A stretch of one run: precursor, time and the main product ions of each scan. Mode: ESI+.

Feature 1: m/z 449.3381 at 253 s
#Product m/z;norm. int.
59.0622;100.0
116.9715;2.1
195.0319;4.3
232.9859;2.3
255.0061;1.2
449.3383;79.6

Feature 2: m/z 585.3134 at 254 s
#Product m/z;norm. int.
114.9494;1.2
116.9682;13.2
152.9924;3.3
184.9930;1.6
195.0353;100.0
479.2574;1.7
529.2675;2.7

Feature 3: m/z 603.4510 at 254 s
#Product m/z;norm. int.
59.0630;51.7
185.9117;6.5
338.2990;35.0
415.3278;29.1
415.3415;34.0
423.3095;44.1
483.3352;20.9
527.3956;10.9
538.2488;22.1
543.2620;11.1
544.3419;100.0
545.3693;11.1
545.4023;11.1

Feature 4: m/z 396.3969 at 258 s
#Product m/z;norm. int.
55.0560;2.1
57.0729;2.6
57.0875;2.1
59.0627;32.3
59.9565;1.6
71.0879;3.6
73.0670;2.4
100.1125;2.8
101.0597;8.5
113.0588;1.5
113.1319;6.0
119.0672;3.1
121.0269;3.1
149.0230;100.0
150.1573;2.6
249.0738;26.1
261.1522;14.8
277.0562;4.7
301.1794;1.2
309.0379;20.5
309.0486;5.0
319.2629;2.5
336.3350;5.2
379.2063;34.4
379.2195;10.8
379.3136;4.1
396.3978;24.5

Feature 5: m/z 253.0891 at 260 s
#Product m/z;norm. int.
59.0629;37.4
88.9376;2.7
114.9532;2.2
116.9679;62.4
134.9783;6.6
152.9899;2.6
195.0361;100.0
253.0899;9.6

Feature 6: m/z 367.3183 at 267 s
#Product m/z;norm. int.
59.0631;10.1
159.1214;0.5
173.0758;1.1
195.0360;3.5
263.0186;2.7
280.0951;4.2
309.0421;16.3
340.0956;0.8
367.3200;100.0

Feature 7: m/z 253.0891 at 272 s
#Product m/z;norm. int.
59.0626;47.8
88.9384;3.4
114.9524;2.6
116.9682;66.2
134.9780;5.8
152.9902;3.7
195.0358;100.0
236.1629;1.1
253.0907;10.1

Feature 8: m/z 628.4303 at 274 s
#Product m/z;norm. int.
73.0488;0.9
104.1045;3.8
133.0857;0.8
146.9795;1.9
149.0423;0.5
165.0868;1.1
177.1001;0.7
207.0380;0.5
223.0620;1.4
223.0794;2.4
237.0789;1.3
267.0036;2.0
281.0486;7.2
341.0103;1.9
341.0214;0.8
355.0696;14.2
359.0226;1.0
359.1991;0.5
359.2231;1.0
371.0978;13.5
415.2574;3.1
429.0924;4.3
445.0927;1.5
445.1176;5.2
485.3297;0.9
485.3544;2.0
569.3542;43.9
611.1666;1.0
611.4702;0.6
611.4911;0.8
628.4282;100.0

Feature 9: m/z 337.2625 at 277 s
#Product m/z;norm. int.
59.0624;26.7
116.9690;12.5
126.0862;4.3
143.1187;13.9
195.0333;10.8
201.0460;32.8
216.9487;22.7
238.0799;29.8
266.2061;18.9
277.0279;25.7
279.0956;100.0
279.1119;19.3
337.2603;35.5

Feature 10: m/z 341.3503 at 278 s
#Product m/z;norm. int.
55.0548;0.7
57.0718;2.7
69.0688;1.5
70.0755;3.4
71.0819;1.5
85.0907;1.7
91.0487;3.4
98.1030;0.9
111.1141;0.9
135.1179;4.2
152.0585;8.9
153.0733;1.1
165.0741;6.9
171.0641;3.5
171.1832;2.4
228.0945;1.4
259.0627;2.9
267.2589;2.9
306.3077;1.6
324.2221;6.5
324.3196;31.3
341.3500;100.0

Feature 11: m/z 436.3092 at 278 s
#Product m/z;norm. int.
54.9902;1.0
71.0861;1.2
98.9739;3.6
149.0230;1.8
372.2579;1.5
374.2687;12.0
376.2868;83.9
377.2903;0.9
380.2885;1.2
393.0402;1.2
394.2888;2.1
394.3038;8.2
419.2837;1.0
419.3149;6.9
436.3086;100.0

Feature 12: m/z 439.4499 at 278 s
#Product m/z;norm. int.
59.0485;2.7
83.0846;4.8
84.0876;3.2
100.1121;100.0
101.1163;58.5
102.0907;12.4
102.1190;12.5
214.9556;3.5
239.1447;9.1
240.1567;7.3
258.9810;3.8
374.2672;2.3
376.2923;13.7
394.2849;2.3
422.3590;4.9
439.4449;58.7

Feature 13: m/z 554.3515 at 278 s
#Product m/z;norm. int.
217.0165;100.0
223.0656;2.2
235.0271;1.5
355.0710;1.6
360.3142;2.3
360.3323;4.7
371.0950;4.7
436.2999;1.7
436.3195;1.2
494.2806;1.3
554.3503;23.1

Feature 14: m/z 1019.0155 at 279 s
#Product m/z;norm. int.
343.2558;1.5
343.3553;2.7
344.3482;100.0
681.3896;1.8
681.4099;1.1
681.6830;70.5
1019.0129;10.4

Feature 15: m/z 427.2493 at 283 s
#Product m/z;norm. int.
59.0626;0.7
88.0762;1.8
100.1151;0.9
146.8737;0.8
148.8878;0.8
164.9854;13.0
179.0006;20.9
180.9804;2.5
194.9951;4.1
195.0323;0.6
217.0178;1.1
219.0318;1.1
232.9845;2.5
233.1353;0.8
247.0638;11.2
261.0821;3.8
262.9890;1.2
263.0581;1.2
265.0855;0.7
307.1857;0.9
307.9956;0.6
324.3229;0.9
324.9019;1.2
329.1429;2.1
337.8600;1.0
339.3506;0.9
344.9896;0.8
345.1744;0.6
351.2602;0.6
352.2520;0.8
353.2689;0.6
355.8767;0.7
406.3264;0.8
406.8245;1.1
409.3324;1.5
427.2506;100.0

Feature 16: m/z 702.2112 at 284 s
#Product m/z;norm. int.
73.0481;2.3
149.0444;2.3
207.0317;5.7
221.0845;1.4
223.0619;12.2
265.0168;1.5
266.9998;12.8
268.9766;0.8
281.0513;19.6
285.0178;1.1
297.0815;12.6
299.0593;0.7
315.0984;2.6
324.9881;1.8
339.2913;2.7
341.0177;26.3
355.0687;65.1
355.1159;1.6
359.0352;1.1
364.2646;0.8
371.0998;53.2
419.2489;1.4
429.0870;46.5
445.1182;39.1
463.1405;0.7
503.1110;0.7
519.1185;2.5
577.0198;0.8
643.2829;2.5
644.2859;1.5
644.3169;1.7
651.1327;1.1
651.1573;2.3
661.3076;0.9
667.1788;15.8
702.2119;100.0

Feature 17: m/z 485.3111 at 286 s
#Product m/z;norm. int.
85.0314;2.1
130.9995;1.6
191.0218;1.6
274.9251;1.9
351.2561;100.0
352.2543;1.1
369.2655;6.9
425.2959;15.0
425.3244;1.8
426.3408;1.8
467.3092;4.7
485.3138;72.7

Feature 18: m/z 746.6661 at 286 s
#Product m/z;norm. int.
125.1076;5.0
184.0739;12.8
223.0572;2.2
271.2142;2.3
279.1186;3.8
339.2925;3.3
360.3249;40.8
397.0771;1.9
409.3272;100.0
453.1212;6.7
509.1819;16.0
563.4744;1.3
565.2365;3.1
584.5530;1.3
605.5454;7.4
605.5750;1.5
621.3148;8.9
631.5721;2.9
686.3482;2.2
746.6605;14.8

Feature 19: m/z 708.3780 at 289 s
#Product m/z;norm. int.
88.0772;10.8
509.1818;1.7
565.2440;1.4
621.3065;14.1
706.1120;0.9
708.3753;100.0

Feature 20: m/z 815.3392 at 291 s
#Product m/z;norm. int.
116.9680;7.1
134.9780;1.5
195.0361;100.0
815.3359;87.3

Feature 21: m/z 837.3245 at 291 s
#Product m/z;norm. int.
195.0399;1.1
217.0198;21.8
217.1004;2.3
621.3115;1.3
643.2319;1.0
643.2877;86.4
719.2737;1.4
777.2244;2.3
777.3102;1.5
778.6053;1.0
834.6049;1.0
837.3149;100.0

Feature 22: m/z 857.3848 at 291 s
#Product m/z;norm. int.
116.9690;2.7
195.0351;19.7
235.0747;1.1
237.0814;100.0
385.2695;1.5
621.3129;1.3
643.2635;1.0
671.4830;1.0
671.5066;1.5
671.5314;3.1
672.5016;23.5
672.5624;2.1
797.4517;1.5
823.5475;1.5
854.6124;1.5
857.3866;44.7

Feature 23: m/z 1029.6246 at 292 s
#Product m/z;norm. int.
409.3293;3.2
565.2439;1.9
566.2465;3.0
621.3148;17.3
622.3137;30.4
638.3338;6.2
639.3327;7.6
639.3755;1.1
643.2893;100.0
967.4494;3.6
969.4606;1.1
1029.6233;45.9

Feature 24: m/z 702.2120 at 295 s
#Product m/z;norm. int.
73.0481;1.6
147.0647;1.4
149.0465;1.4
184.0717;1.1
207.0308;4.4
221.0840;1.1
223.0618;14.9
266.9975;15.0
281.0516;18.6
297.0818;8.7
299.0621;1.9
315.0943;2.4
324.9848;2.0
341.0169;29.6
355.0694;69.2
359.0315;2.3
364.2546;1.2
369.2224;1.1
371.1003;61.1
415.0353;2.8
419.2574;2.3
429.0874;41.1
445.1186;42.5
463.1269;1.9
503.1049;2.8
519.1339;4.9
522.5071;1.4
643.2896;30.1
644.2926;18.3
651.1374;2.0
667.1675;14.3
683.5547;1.6
683.5701;1.4
685.1732;1.8
685.2148;2.2
702.2089;100.0

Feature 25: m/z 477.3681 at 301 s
#Product m/z;norm. int.
59.0628;74.2
59.9967;1.4
116.9670;2.5
195.0373;7.5
195.0454;1.3
417.1620;3.7
460.2747;8.5
477.3667;100.0

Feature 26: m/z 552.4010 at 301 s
#Product m/z;norm. int.
57.0718;1.8
137.1312;2.1
358.3727;2.3
411.3792;58.5
453.3300;2.6
473.0526;4.0
491.3546;9.5
534.3900;6.1
535.4698;9.9
535.5097;5.6
546.6858;2.8
552.3994;100.0

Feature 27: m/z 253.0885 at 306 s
#Product m/z;norm. int.
59.0629;40.8
88.9371;2.6
114.9523;2.6
116.9681;79.5
134.9790;5.7
152.9893;2.0
159.0170;1.1
195.0363;100.0
253.0900;11.7

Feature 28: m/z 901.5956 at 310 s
#Product m/z;norm. int.
623.5001;19.9
624.5047;100.0
884.5341;18.3

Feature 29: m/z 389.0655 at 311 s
#Product m/z;norm. int.
116.9681;28.2
134.9785;3.9
152.9893;2.0
195.0357;100.0
329.0076;1.6
371.0531;19.3
389.0634;6.8

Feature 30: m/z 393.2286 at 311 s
#Product m/z;norm. int.
113.0608;32.9
116.9652;58.7
149.0198;100.0
149.0303;47.3
150.0290;71.2
151.0285;95.2
167.0346;10.0
195.0358;20.9
197.0391;21.8
272.9416;25.6
293.0058;13.3
333.0217;14.1

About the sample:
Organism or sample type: Mus musculus
Genotype: wild type
Method: QTOF positive mode
Treatment: control diet
Material: sciatic nerve
Strain: BL6 (C57BL/6J)
Time: 36 weeks of age
Title: Metabolomics Workbench ST000780 - GNPS - High fat diet and sciatic nerves functions
